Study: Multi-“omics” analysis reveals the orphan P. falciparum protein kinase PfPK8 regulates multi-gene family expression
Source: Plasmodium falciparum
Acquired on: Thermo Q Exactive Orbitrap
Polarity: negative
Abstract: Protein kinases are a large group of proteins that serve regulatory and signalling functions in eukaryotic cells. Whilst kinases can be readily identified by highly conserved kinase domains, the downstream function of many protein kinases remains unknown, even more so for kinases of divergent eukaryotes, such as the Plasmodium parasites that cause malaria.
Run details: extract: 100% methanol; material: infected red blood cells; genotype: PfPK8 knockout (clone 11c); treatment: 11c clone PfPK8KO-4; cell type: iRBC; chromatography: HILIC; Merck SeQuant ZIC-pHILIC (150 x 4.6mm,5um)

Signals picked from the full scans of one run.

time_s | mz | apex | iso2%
593 | 481.161 | 2.3e5 | -
594 | 357.089 | 1.0e5 | -
595 | 125.900 | 3.1e5 | -
595 | 128.025 | 1.7e5 | -
595 | 93.973 | 1.5e5 | -
595 | 112.977 | 1.5e5 | -
596 | 555.224 | 9.2e4 | -
596 | 214.832 | 7.9e4 | -
597 | 103.015 | 1.0e5 | -
597 | 132.868 | 7.1e4 | -
598 | 237.144 | 1.6e5 | -
598 | 91.022 | 1.0e5 | -
598 | 398.204 | 8.6e4 | -
599 | 237.045 | 2.2e5 | -
599 | 607.349 | 9.2e4 | -
600 | 259.129 | 1.3e5 | -
601 | 129.039 | 4.0e5 | -
601 | 128.027 | 8.7e4 | -
601 | 161.046 | 8.3e4 | -
601 | 637.349 | 4.9e4 | -
602 | 448.179 | 2.3e5 | -
602 | 185.112 | 1.2e5 | -
602 | 311.169 | 8.9e4 | -
602 | 366.133 | 8.3e4 | -
602 | 421.220 | 7.2e4 | -
602 | 127.897 | 7.1e4 | -
604 | 1096.471 | 7.8e4 | -
606 | 238.120 | 1.8e5 | -
606 | 475.262 | 1.5e5 | -
606 | 128.046 | 1.4e5 | -
606 | 112.994 | 1.4e5 | -
606 | 736.273 | 1.2e5 | -
606 | 245.115 | 8.6e4 | -
606 | 475.099 | 8.2e4 | -
606 | 327.167 | 7.7e4 | -
607 | 308.125 | 1.2e5 | -
607 | 93.973 | 1.1e5 | -
607 | 173.045 | 8.3e4 | -
607 | 181.072 | 7.5e4 | -
607 | 242.140 | 7.4e4 | -
608 | 219.176 | 1.0e5 | -
608 | 237.151 | 9.6e4 | -
608 | 365.153 | 9.5e4 | -
608 | 237.187 | 8.8e4 | -
608 | 257.239 | 6.5e4 | -
609 | 373.129 | 3.8e5 | -
609 | 1211.468 | 1.0e5 | -
609 | 973.370 | 7.1e4 | -
610 | 237.137 | 3.0e5 | -
610 | 547.734 | 2.0e5 | -
612 | 623.334 | 1.9e5 | -
612 | 147.030 | 7.4e4 | -
612 | 298.189 | 6.3e4 | -
613 | 735.271 | 3.3e5 | -
613 | 475.118 | 1.9e5 | -
613 | 364.820 | 1.4e5 | -
613 | 112.978 | 1.3e5 | -
613 | 692.431 | 6.9e4 | -
613 | 215.093 | 5.8e4 | -
614 | 105.936 | 7.8e4 | -
614 | 497.228 | 5.1e4 | -
615 | 126.020 | 1.9e5 | -
615 | 548.235 | 1.3e5 | -
615 | 471.176 | 1.1e5 | -
617 | 144.030 | 3.5e5 | -
617 | 382.130 | 5.3e4 | -
617 | 179.057 | 4.7e4 | -
618 | 91.040 | 1.3e5 | -
618 | 479.190 | 8.8e4 | -
619 | 691.430 | 2.8e5 | -
619 | 487.306 | 2.0e5 | -
619 | 275.047 | 1.2e5 | -
619 | 171.103 | 1.1e5 | -
619 | 214.832 | 9.2e4 | -
619 | 132.868 | 8.4e4 | -
619 | 134.865 | 8.0e4 | -
619 | 212.835 | 7.8e4 | -
621 | 112.978 | 1.5e5 | -
623 | 238.069 | 3.0e5 | -
623 | 239.062 | 1.8e5 | -
624 | 384.144 | 1.8e5 | -
625 | 93.973 | 2.5e5 | -
626 | 714.292 | 4.2e5 | -
626 | 1189.984 | 1.6e5 | -
627 | 952.391 | 3.7e5 | -
628 | 475.264 | 2.6e5 | -
628 | 118.798 | 7.1e4 | -
629 | 93.973 | 2.8e5 | -
629 | 239.078 | 1.3e5 | -
631 | 417.199 | 3.0e5 | -
631 | 136.007 | 2.2e5 | -
632 | 953.387 | 3.2e5 | -
632 | 441.166 | 3.1e5 | -
632 | 147.049 | 9.5e4 | -
632 | 106.981 | 7.9e4 | -
633 | 279.234 | 7.2e4 | -
635 | 203.067 | 1.4e5 | -
635 | 173.045 | 7.0e4 | -
636 | 475.264 | 2.3e5 | -
636 | 112.995 | 9.6e4 | -
636 | 352.064 | 6.2e4 | -
638 | 127.040 | 1.9e5 | -
638 | 171.139 | 1.7e5 | -
638 | 208.096 | 1.1e5 | -
638 | 88.040 | 5.8e4 | -
638 | 655.297 | 1.1e5 | -
639 | 105.936 | 8.1e4 | -
640 | 239.061 | 6.9e4 | -
641 | 373.172 | 1.1e5 | -
641 | 973.369 | 6.1e4 | -
642 | 473.208 | 1.1e5 | -
642 | 143.071 | 1.0e5 | -
642 | 419.171 | 8.3e4 | -
642 | 127.897 | 7.5e4 | -
642 | 570.245 | 7.3e4 | -
642 | 335.069 | 7.2e4 | -
642 | 269.249 | 5.1e4 | -
643 | 735.269 | 3.6e5 | 17
643 | 513.146 | 2.7e5 | 16
643 | 607.349 | 8.0e4 | -
643 | 305.082 | 5.2e4 | -
644 | 448.179 | 3.1e5 | -
644 | 497.227 | 2.0e5 | -
644 | 609.317 | 1.4e5 | -
644 | 692.432 | 8.3e4 | -
644 | 212.835 | 7.4e4 | -
644 | 214.833 | 7.4e4 | -
644 | 495.249 | 7.2e4 | -
644 | 637.350 | 6.5e4 | -
644 | 611.271 | 6.3e4 | -
644 | 512.203 | 5.8e4 | -
644 | 568.266 | 5.6e4 | -
644 | 297.047 | 5.3e4 | -
644 | 751.244 | 5.1e4 | -
644 | 319.037 | 5.1e4 | -
644 | 211.145 | 5.0e4 | -
644 | 101.736 | 4.7e4 | -
645 | 471.176 | 1.8e5 | -
645 | 275.047 | 1.7e5 | -
645 | 554.250 | 9.1e4 | -
645 | 519.154 | 6.8e4 | -
645 | 277.071 | 6.1e4 | -
645 | 757.252 | 6.0e4 | -
645 | 303.063 | 5.1e4 | -
645 | 624.336 | 5.0e4 | -
646 | 916.599 | 4.6e5 | -
646 | 130.077 | 1.5e5 | -
646 | 129.092 | 1.0e5 | -
647 | 505.171 | 9.6e4 | -
647 | 658.265 | 7.6e4 | -
647 | 608.336 | 5.3e4 | -
648 | 299.066 | 7.6e4 | -
648 | 513.209 | 7.5e4 | -
648 | 676.334 | 6.7e4 | -
650 | 187.098 | 1.3e5 | -
650 | 281.112 | 5.9e4 | -
651 | 420.164 | 1.9e5 | -
651 | 642.254 | 8.2e4 | -
651 | 113.036 | 6.3e4 | -
652 | 135.031 | 3.5e5 | -
652 | 157.025 | 2.6e5 | -
652 | 330.167 | 1.7e5 | -
652 | 467.324 | 6.3e4 | -
653 | 399.250 | 1.8e5 | -
653 | 213.161 | 1.6e5 | -
653 | 112.994 | 9.1e4 | -
653 | 274.104 | 8.6e4 | -
653 | 382.121 | 6.9e4 | -
653 | 289.055 | 5.7e4 | -
653 | 864.570 | 5.1e4 | -
653 | 227.140 | 4.8e4 | -
654 | 316.151 | 4.6e5 | -
654 | 404.155 | 4.1e5 | -
654 | 143.083 | 1.8e5 | -
654 | 279.099 | 1.4e5 | -
654 | 716.525 | 1.3e5 | -
654 | 130.098 | 9.3e4 | -
654 | 745.559 | 7.9e4 | -
654 | 364.163 | 7.2e4 | -
654 | 461.204 | 6.2e4 | -
654 | 765.354 | 6.1e4 | -
654 | 228.099 | 4.7e4 | -
655 | 89.024 | 2.5e5 | -
655 | 190.583 | 2.2e5 | -
655 | 544.289 | 7.3e4 | -
655 | 516.331 | 5.2e4 | -
657 | 593.261 | 5.0e4 | -
658 | 241.156 | 2.0e5 | -
658 | 420.129 | 9.4e4 | -
658 | 426.137 | 8.8e4 | -
660 | 144.067 | 1.8e5 | -
660 | 112.994 | 1.3e5 | -
660 | 112.975 | 8.2e4 | -
663 | 219.099 | 1.6e5 | -
663 | 562.119 | 5.0e4 | -
664 | 437.168 | 4.7e5 | 5
664 | 159.077 | 2.4e5 | -
664 | 112.977 | 1.3e5 | -
664 | 459.150 | 5.6e4 | -
665 | 103.015 | 7.9e4 | -
